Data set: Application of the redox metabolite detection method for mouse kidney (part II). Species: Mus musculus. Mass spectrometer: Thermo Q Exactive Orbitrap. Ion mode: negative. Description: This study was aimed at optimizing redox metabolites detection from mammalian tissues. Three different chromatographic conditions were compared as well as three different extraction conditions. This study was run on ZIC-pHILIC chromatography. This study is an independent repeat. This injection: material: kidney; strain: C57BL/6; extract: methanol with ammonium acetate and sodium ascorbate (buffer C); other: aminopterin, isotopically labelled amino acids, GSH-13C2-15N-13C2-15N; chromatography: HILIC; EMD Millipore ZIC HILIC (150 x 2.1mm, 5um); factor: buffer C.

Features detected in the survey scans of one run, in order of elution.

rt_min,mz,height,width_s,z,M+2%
2.45,391.604,1.4e5,4,-,-
2.45,317.118,1.4e5,4,-,-
2.45,273.171,1.2e5,6,-,-
2.45,273.128,1.2e5,6,-,-
2.45,381.048,1.2e5,6,-,-
2.45,270.171,1.1e5,5,-,-
2.45,314.253,1.1e5,6,-,-
2.45,270.054,1.1e5,5,-,-
2.45,398.138,1.0e5,6,-,-
2.45,269.139,1.0e5,5,-,-
2.45,246.080,1.0e5,4,-,-
2.45,335.029,9.8e4,6,-,-
2.45,251.129,9.6e4,4,-,-
2.45,189.113,9.3e4,6,-,-
2.45,258.135,8.9e4,3,-,-
2.45,332.165,8.7e4,7,-,-
2.45,243.124,8.4e4,18,-,-
2.45,253.108,8.1e4,4,-,-
2.45,304.122,7.8e4,4,-,-
2.45,385.586,7.6e4,4,-,-
2.45,383.092,7.6e4,5,-,-
2.45,292.192,7.1e4,6,-,-
2.47,392.102,7.1e5,4,2,-
2.47,514.673,3.6e5,6,2,-
2.47,241.145,2.8e5,6,-,-
2.47,226.028,1.8e5,4,-,-
2.47,487.650,1.5e5,4,2,-
2.47,381.543,1.4e5,6,-,-
2.47,263.150,1.3e5,5,-,-
2.47,220.053,9.7e4,10,-,-
2.47,243.160,9.5e4,5,-,-
2.47,262.112,8.2e4,4,-,-
2.47,412.610,7.5e4,4,-,-
2.48,202.109,7.6e5,9,-,-
2.48,264.043,2.9e5,7,1,41
2.48,213.964,2.8e5,9,-,-
2.48,233.095,2.5e5,5,-,-
2.48,397.070,2.3e5,6,1,26
2.48,185.082,2.2e5,15,-,-
2.48,120.012,2.0e5,12,-,-
2.48,201.113,1.9e5,9,-,-
2.48,524.657,1.5e5,6,-,-
2.48,347.135,1.5e5,3,-,-
2.48,174.023,1.5e5,7,-,-
2.48,377.589,1.4e5,4,-,-
2.48,314.107,1.4e5,7,-,-
2.48,470.197,1.3e5,3,-,-
2.48,123.045,1.3e5,9,-,-
2.48,237.077,1.1e5,4,-,-
2.48,285.218,1.1e5,4,-,-
2.48,125.024,1.0e5,19,-,-
2.48,127.040,9.4e4,102,-,-
2.48,485.634,9.3e4,3,-,-
2.48,334.097,8.5e4,4,-,-
2.48,397.118,8.0e4,6,-,-
2.48,512.656,7.8e4,6,-,-
2.48,255.117,7.7e4,3,-,-
2.48,323.113,7.6e4,6,-,-
2.48,313.165,7.3e4,4,-,-
2.50,553.338,1.9e5,15,1,-
2.50,277.123,1.7e5,8,-,-
2.50,238.064,1.6e5,16,-,-
2.50,486.642,1.5e5,5,2,-
2.50,183.066,1.2e5,31,-,-
2.50,194.576,1.2e5,12,-,-
2.50,231.587,1.1e5,6,-,-
2.50,269.176,1.0e5,6,-,-
2.52,276.165,7.6e5,12,2,-
2.53,116.929,1.4e5,157,-,-
2.53,390.160,1.1e5,6,-,-
2.53,456.158,9.7e4,9,-,-
2.53,137.061,7.2e4,10,-,-
2.55,255.366,1.4e5,4,-,-
2.55,747.521,1.3e5,32,-,-
2.55,137.024,1.2e5,16,-,-
2.55,426.200,9.1e4,18,-,-
2.55,94.993,8.0e4,95,-,-
2.57,314.974,8.4e4,10,-,-
2.58,230.013,8.6e4,8,-,-
2.58,873.675,8.1e4,53,-,-
2.58,125.900,7.1e4,16,-,-
2.60,277.129,5.6e5,23,-,-
2.60,248.023,6.4e5,14,1,-
2.60,138.020,1.2e5,72,-,-
2.60,169.098,1.0e5,126,-,-
2.60,257.151,7.4e4,19,-,-
2.63,235.091,1.4e5,14,-,-
2.63,219.096,1.3e5,18,-,-
2.63,92.984,1.0e5,18,-,-
2.63,250.064,1.0e5,20,-,-
2.63,433.114,7.6e4,24,-,-
2.63,790.542,7.2e4,10,-,-
2.65,183.078,2.1e5,21,-,-
2.65,172.016,7.7e4,12,-,-
2.67,489.195,7.5e4,15,-,-
2.68,173.118,4.7e5,22,-,-
2.68,144.111,2.4e5,25,-,-
2.68,229.029,2.0e5,19,-,-
2.68,187.061,7.4e4,24,-,-
2.68,132.075,7.2e4,10,-,-
2.70,202.018,1.7e5,13,-,-
2.70,139.040,1.5e5,44,-,-
2.70,149.001,1.4e5,13,-,-
2.70,165.056,1.2e5,16,-,-
2.70,197.987,1.2e5,140,-,-
2.70,278.133,8.0e4,24,-,-
2.70,163.113,7.7e4,89,-,-
2.70,163.062,7.5e4,24,-,-
2.72,142.033,7.8e4,15,-,-
2.75,343.097,1.1e5,16,-,-
2.77,160.044,5.1e5,18,-,-
2.80,235.121,1.7e5,47,-,-
2.80,220.065,1.4e5,15,-,-
2.80,186.023,9.9e4,13,-,-
2.80,848.605,9.4e4,30,-,-
2.80,227.140,9.0e4,27,-,-
2.80,788.528,8.6e4,10,-,-
2.82,206.013,2.1e5,16,-,-
2.82,186.077,2.0e5,19,-,-
2.82,182.046,9.5e4,22,-,-
2.82,221.155,9.4e4,7,-,-
2.82,200.093,7.7e4,27,-,-
2.85,115.076,7.7e5,157,-,-
2.85,101.061,4.6e5,56,-,-
2.85,159.086,2.1e5,19,-,-
2.85,239.049,9.7e4,21,-,-
2.87,248.096,7.5e5,21,-,-
2.87,83.014,4.1e5,12,-,-
2.87,161.072,1.9e5,22,-,-
2.87,245.176,7.7e4,12,-,-
2.89,430.109,7.2e5,22,1,-
2.90,204.051,3.8e5,21,-,-
2.90,143.071,1.7e5,111,-,-
2.90,109.029,9.9e4,15,-,-
2.90,254.059,9.2e4,19,-,-
2.90,266.067,7.4e4,18,-,-
2.92,429.116,5.1e5,21,-,-
2.92,172.106,1.0e5,30,-,-
2.92,249.100,8.7e4,16,-,-
2.95,298.101,2.7e5,18,1,-
2.95,255.366,9.7e4,10,-,-
2.95,273.171,8.6e4,20,-,-
2.95,426.107,8.0e4,21,-,-
2.95,98.025,7.5e4,87,-,-
2.97,231.044,8.6e4,19,-,-
2.97,156.067,7.5e5,18,1,-
2.97,185.039,1.5e5,18,-,-
2.97,215.129,8.7e4,15,-,-
2.97,231.588,7.3e4,6,-,-
3.00,190.054,7.2e5,18,1,6
3.00,129.019,4.9e5,16,-,-
3.00,84.009,4.3e5,30,-,-
3.00,134.061,2.8e5,16,-,-
3.00,244.028,1.4e5,13,-,-
3.00,261.055,1.0e5,15,-,-
3.00,208.056,9.0e4,12,-,-
3.00,185.057,8.1e4,13,-,-
3.00,182.964,7.8e4,40,-,-
3.00,197.057,7.6e4,21,-,-
3.02,287.041,1.2e5,14,-,-
3.02,188.035,1.1e5,16,-,-
3.02,99.045,8.8e4,44,-,-
3.02,187.134,8.3e4,27,-,-
3.04,125.036,7.4e5,6,-,-
3.04,417.119,3.2e5,23,1,-
3.04,430.092,1.4e5,25,-,-
3.04,217.018,1.3e5,16,-,-
3.04,200.033,7.9e4,15,-,-
3.07,245.093,1.1e5,19,-,-
3.07,239.165,8.2e4,22,-,-
3.07,202.054,8.1e4,19,-,-
3.09,201.113,4.9e5,21,-,-
3.09,161.046,2.6e5,21,-,-
3.09,171.066,1.5e5,72,-,-
3.09,116.035,7.6e4,21,-,-
3.09,792.544,7.1e4,19,-,-
3.11,234.081,8.3e4,19,-,-
3.12,304.050,3.1e5,16,1,-
3.12,286.039,2.3e5,17,-,-
3.12,243.135,1.3e5,19,1,-
3.12,199.098,8.4e4,34,-,-
3.12,152.535,8.0e4,15,-,-
3.14,141.019,1.4e5,19,-,-
3.14,133.087,1.1e5,65,-,-
3.17,304.079,2.4e5,12,-,-
3.17,241.083,1.6e5,11,-,-
3.17,127.015,1.2e5,16,-,-
3.17,118.059,1.1e5,18,-,-
3.17,308.099,8.7e4,16,-,-
3.19,253.144,7.4e4,20,-,-
3.22,260.150,3.5e5,19,-,-
3.22,201.124,1.5e5,22,-,-
3.22,126.056,1.1e5,22,-,-
3.22,432.181,9.7e4,22,1,-
3.22,186.114,9.2e4,25,-,-
3.24,169.062,5.0e5,18,-,-
3.24,189.113,3.9e5,31,-,-
3.24,96.970,1.7e5,142,-,-
3.24,188.072,1.4e5,12,-,-
3.24,205.045,1.3e5,16,-,-
